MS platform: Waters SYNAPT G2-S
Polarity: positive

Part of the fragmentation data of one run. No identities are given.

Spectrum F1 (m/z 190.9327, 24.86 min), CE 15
104.958,226  107.048,136  132.906,1000  132.921,174  135.042,129  136.901,205  149.905,197  150.911,89  150.917,665  152.902,205  153.908,114

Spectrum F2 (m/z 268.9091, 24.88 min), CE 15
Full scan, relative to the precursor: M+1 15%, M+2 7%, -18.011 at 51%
136.060,451  136.972,399  149.135,535  149.927,294  160.914,703  171.857,388  172.114,608  183.886,336  192.869,315  204.911,336  206.906,315  208.889,388  209.876,304  210.880,1000  212.874,472  227.889,524  230.884,545  257.788,566

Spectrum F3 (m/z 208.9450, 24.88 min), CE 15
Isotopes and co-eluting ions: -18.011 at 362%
131.907,82  131.918,130  132.904,1000  133.904,174  134.907,119  149.906,720  150.907,104  150.913,164  150.918,87  151.905,219  155.902,108  166.072,111  167.916,475  168.063,193  170.903,101  190.934,137  192.100,82  193.923,92

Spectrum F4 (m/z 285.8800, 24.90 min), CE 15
114.908,56  128.873,87  149.906,83  157.899,89  170.869,51  192.869,145  197.862,81  198.206,56  208.878,51  209.869,275  209.875,1000  210.875,288  211.871,154  227.880,197  227.887,67  228.886,51  247.899,51  271.109,81

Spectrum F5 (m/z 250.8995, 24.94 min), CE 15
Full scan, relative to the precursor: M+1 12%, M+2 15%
106.042,456  119.087,385  122.946,453  132.901,1000  132.905,594  133.910,802  135.910,299  149.909,328  150.182,299  150.918,484  151.923,926  164.933,356  175.853,556  176.909,769  178.910,313  193.909,328  212.915,284  218.869,328

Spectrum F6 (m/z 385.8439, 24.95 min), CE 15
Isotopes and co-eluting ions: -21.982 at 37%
186.897,667  190.892,609  211.855,420  227.139,580  230.815,449  244.802,435  248.829,1000  253.809,391  256.837,420  256.848,638  264.805,406  268.786,391  277.840,377  286.788,609  293.823,478  294.803,464  322.756,478  322.831,493

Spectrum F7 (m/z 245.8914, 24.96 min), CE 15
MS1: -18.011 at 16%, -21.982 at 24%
113.983,1000  117.101,674  128.994,522  134.956,826  136.906,413  144.883,500  150.913,478  164.882,457  167.919,435  168.116,652  170.913,478  180.897,413  182.913,543  186.080,609  187.908,413  190.935,519  202.074,935  204.889,500

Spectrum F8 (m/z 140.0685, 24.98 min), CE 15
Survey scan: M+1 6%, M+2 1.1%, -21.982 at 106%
102.700,679  106.386,679  110.296,536  110.458,1000  124.880,679

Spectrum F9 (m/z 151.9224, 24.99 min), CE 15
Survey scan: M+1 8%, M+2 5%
105.634,655  113.965,1000  138.662,689

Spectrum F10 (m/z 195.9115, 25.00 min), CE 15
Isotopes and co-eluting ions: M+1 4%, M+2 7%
118.921,714  120.943,1000  126.055,428  133.910,486  136.934,543  150.907,428  150.966,428
